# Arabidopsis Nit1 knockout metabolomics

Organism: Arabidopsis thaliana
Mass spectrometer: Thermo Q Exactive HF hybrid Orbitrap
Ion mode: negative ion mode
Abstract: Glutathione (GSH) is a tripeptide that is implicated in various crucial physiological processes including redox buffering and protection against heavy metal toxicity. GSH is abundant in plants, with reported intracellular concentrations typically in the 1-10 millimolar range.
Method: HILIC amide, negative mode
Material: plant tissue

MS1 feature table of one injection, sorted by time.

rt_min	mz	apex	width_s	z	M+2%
5.99	121.028	1.7e6	4	1	-
5.99	321.062	1.6e6	6	1	-
5.99	557.021	1.5e6	2	-	-
5.99	259.013	1.2e6	2	-	-
5.99	119.266	1.1e6	2	-	-
5.99	342.080	1.0e6	6	-	-
5.99	176.916	8.8e5	1	-	-
5.99	817.145	8.5e5	2	1	-
5.99	315.011	8.4e5	2	-	-
5.99	193.013	6.8e5	5	-	-
5.99	85.019	5.8e5	6	-	-
5.99	179.071	5.6e5	5	-	-
5.99	119.269	5.6e5	2	-	-
5.99	283.086	4.7e5	3	-	-
5.99	150.027	3.9e5	5	-	-
5.99	331.576	3.2e5	4	-	-
5.99	98.963	3.0e5	2	-	-
5.99	97.958	3.0e5	2	-	-
5.99	310.093	2.9e5	3	-	-
5.99	513.089	2.5e5	6	-	-
6.00	563.101	7.5e5	3	-	-
6.00	196.923	6.6e5	2	-	-
6.00	337.358	2.9e5	4	-	-
6.01	226.862	2.7e6	2	-	-
6.01	144.908	2.4e6	2	-	-
6.01	438.998	1.5e6	8	1	-
6.01	379.942	9.6e5	3	-	-
6.01	787.134	8.6e5	3	1	-
6.01	545.022	7.7e5	3	-	-
6.01	285.001	6.7e5	2	-	-
6.01	320.959	5.9e5	3	-	-
6.01	225.865	5.0e5	2	-	-
6.01	80.964	3.9e5	2	-	-
6.01	95.951	3.0e5	2	-	-
6.01	317.996	2.7e5	3	-	-
6.02	527.011	2.3e6	3	1	-
6.02	111.763	1.8e6	3	-	-
6.02	111.766	9.6e5	3	-	-
6.02	815.160	3.8e5	2	-	-
6.02	112.014	2.9e5	2	-	-
6.02	895.117	7.2e5	2	1	-
6.02	205.044	3.9e5	3	-	-
6.02	370.086	2.8e5	2	-	-
6.03	496.078	3.2e6	2	1	-
6.03	207.050	3.4e5	3	-	-
6.03	155.060	2.7e5	1	-	-
6.04	372.043	6.4e5	3	-	-
6.04	98.955	6.3e5	2	-	-
6.04	101.507	4.8e5	2	-	-
6.04	485.987	4.2e5	2	-	-
6.06	369.083	1.4e6	7	-	-
6.06	675.106	3.7e5	2	-	-
6.07	91.002	1.7e6	4	-	-
6.07	439.161	1.2e6	5	1	-
6.07	535.146	3.6e5	3	1	-
6.08	133.049	8.6e5	4	-	-
6.09	129.018	1.5e6	2	1	-
6.09	323.088	1.5e6	2	1	-
6.09	188.035	3.3e5	2	1	-
6.10	228.993	3.3e6	9	1	-
6.10	99.008	2.1e6	8	1	-
6.10	129.018	2.0e6	8	1	-
6.10	191.019	1.9e6	8	1	-
6.10	139.998	1.1e6	2	1	-
6.10	111.008	1.0e6	8	-	-
6.10	293.070	1.0e6	9	1	-
6.10	112.987	7.0e5	9	-	-
6.10	231.931	6.8e5	8	-	-
6.10	161.008	5.9e5	4	-	-
6.10	100.932	5.8e5	6	-	-
6.10	89.023	5.6e5	8	-	-
6.10	175.024	4.6e5	7	-	-
6.10	145.013	4.3e5	10	-	-
6.10	132.867	4.2e5	7	-	-
6.10	179.038	4.1e5	11	-	-
6.10	100.003	3.8e5	10	-	-
6.10	463.172	3.7e5	2	1	-
6.10	185.031	3.5e5	9	-	-
6.10	469.139	3.2e5	2	-	-
6.10	181.017	3.2e5	10	-	-
6.10	147.029	3.2e5	10	-	-
6.10	403.052	3.1e5	2	1	-
6.10	593.152	3.0e5	2	1	-
6.10	72.992	2.9e5	6	-	-
6.10	129.038	2.8e5	11	-	-
6.10	424.050	2.8e5	7	-	-
6.10	147.065	2.7e5	10	-	-
6.10	228.037	2.7e5	8	-	-
6.11	133.049	1.1e6	3	-	-
6.11	416.121	1.0e6	2	1	-
6.11	361.114	3.9e5	3	1	-
6.12	300.073	4.1e5	3	-	-
6.13	659.124	2.0e6	3	1	13
6.13	418.085	1.1e6	2	1	8
6.13	463.049	7.2e5	2	1	-
6.13	267.074	4.1e5	3	-	-
6.13	128.958	2.5e5	11	-	-
6.14	514.157	4.9e5	2	1	-
6.14	116.927	2.8e5	10	-	-
6.15	341.124	2.5e6	4	1	3
6.16	111.008	8.1e5	4	-	-
6.16	101.023	5.2e5	19	1	-
6.16	236.005	3.2e6	8	1	2
6.16	173.008	3.2e6	10	1	-
6.16	142.998	2.3e6	9	1	-
6.16	446.116	9.6e5	2	1	-
6.16	227.999	6.3e5	9	-	-
6.16	325.078	4.9e5	7	1	-
6.16	273.025	4.7e5	3	1	-
6.16	112.984	3.4e5	8	1	-
6.16	347.026	3.3e5	4	1	-
6.16	440.024	3.0e5	7	1	-
6.16	610.200	2.8e5	2	-	-
6.16	208.985	2.8e5	8	-	-
6.16	385.151	2.7e5	2	-	-
6.16	124.983	2.6e5	3	-	-
6.17	500.157	2.1e6	4	1	5
6.17	549.086	1.5e6	3	1	10
6.17	133.050	1.2e6	5	1	-
6.17	495.075	1.0e6	2	1	-
6.17	345.109	6.5e5	3	1	-
6.18	85.028	3.9e5	10	-	-
6.18	72.992	2.8e5	6	-	-
6.19	236.056	8.2e5	6	1	-
6.19	481.174	6.7e5	2	1	-
6.19	112.987	6.3e5	3	1	-
6.19	355.104	5.8e5	5	1	-
6.19	134.864	2.8e5	11	-	-
6.19	339.109	2.5e5	4	1	-
6.20	187.860	4.7e5	1	-	-
6.20	214.880	2.9e5	2	-	-
6.20	189.857	2.8e5	1	-	-
6.22	357.119	1.0e6	3	-	-
6.22	115.919	2.6e5	2	-	-
6.22	550.160	2.7e6	2	1	-
6.22	217.035	1.5e6	3	-	-
6.22	93.971	9.5e5	2	-	-
6.22	81.951	6.4e5	3	-	-
6.22	80.964	5.0e5	3	-	-
6.22	436.041	4.7e5	3	-	-
6.22	404.087	4.0e5	2	-	-
6.22	488.127	3.7e5	2	-	-
6.22	96.521	3.3e5	2	-	-
6.23	390.086	6.9e5	1	-	-
6.23	106.980	6.8e5	4	-	-
6.24	190.787	2.2e6	5	-	-
6.24	197.392	2.2e6	4	-	-
6.24	533.145	1.7e6	3	-	-
6.24	338.088	8.5e5	2	-	-
6.24	97.278	8.1e5	4	-	-
6.25	97.276	1.9e6	3	-	-
6.25	79.954	4.1e6	3	-	-
6.25	197.395	1.8e6	2	-	-
6.25	194.795	1.6e6	5	-	-
6.25	193.306	1.6e6	4	-	-
6.25	196.338	7.0e5	3	-	-
6.26	122.975	1.4e6	4	-	-
6.26	81.952	9.0e5	3	-	-
6.26	191.798	6.8e5	3	-	-
6.26	190.927	3.8e5	3	-	-
6.26	197.042	3.6e5	4	-	-
6.27	293.975	2.4e6	6	-	-
6.27	190.790	1.3e6	4	-	-
6.28	96.519	3.9e5	8	-	-
6.28	193.310	9.9e5	3	-	-
6.29	540.140	1.6e6	2	-	-
6.29	530.082	1.2e6	2	-	-
6.29	368.066	1.1e6	6	-	-
6.29	100.932	1.1e6	3	-	-
6.29	374.077	9.6e5	5	-	-
6.29	384.061	6.5e5	4	-	-
6.29	535.149	4.3e5	1	-	-
6.29	96.521	4.1e5	3	-	-
6.30	427.062	1.8e6	5	-	-
6.30	340.076	1.7e6	8	-	-
6.30	223.025	1.4e6	5	-	-
6.30	133.049	9.3e5	2	-	-
6.30	300.094	8.5e5	2	-	-
6.30	224.064	7.1e5	6	-	-
6.30	365.124	6.9e5	3	-	-
6.30	231.932	6.5e5	10	-	-
6.30	666.245	6.1e5	3	-	-
6.30	404.087	5.2e5	4	-	-
6.30	237.098	4.7e5	2	-	-
6.30	115.919	3.7e5	6	-	-
6.31	273.075	3.4e5	2	-	-
6.31	430.085	2.7e5	4	-	-
6.31	144.922	2.8e5	7	-	-
6.32	411.088	2.4e6	5	1	6
6.32	100.932	9.8e5	3	-	-
6.32	142.997	7.1e5	3	-	-
6.32	506.119	4.7e5	2	-	-
6.32	262.037	3.9e5	12	-	-
6.32	278.011	3.5e5	6	-	-
6.32	429.058	2.7e5	4	-	-
6.33	523.161	2.2e6	3	1	-
6.33	293.070	2.6e5	8	-	-
6.34	328.104	2.6e5	2	-	-
6.34	214.880	4.2e5	7	-	-
6.34	242.052	3.3e5	12	-	-
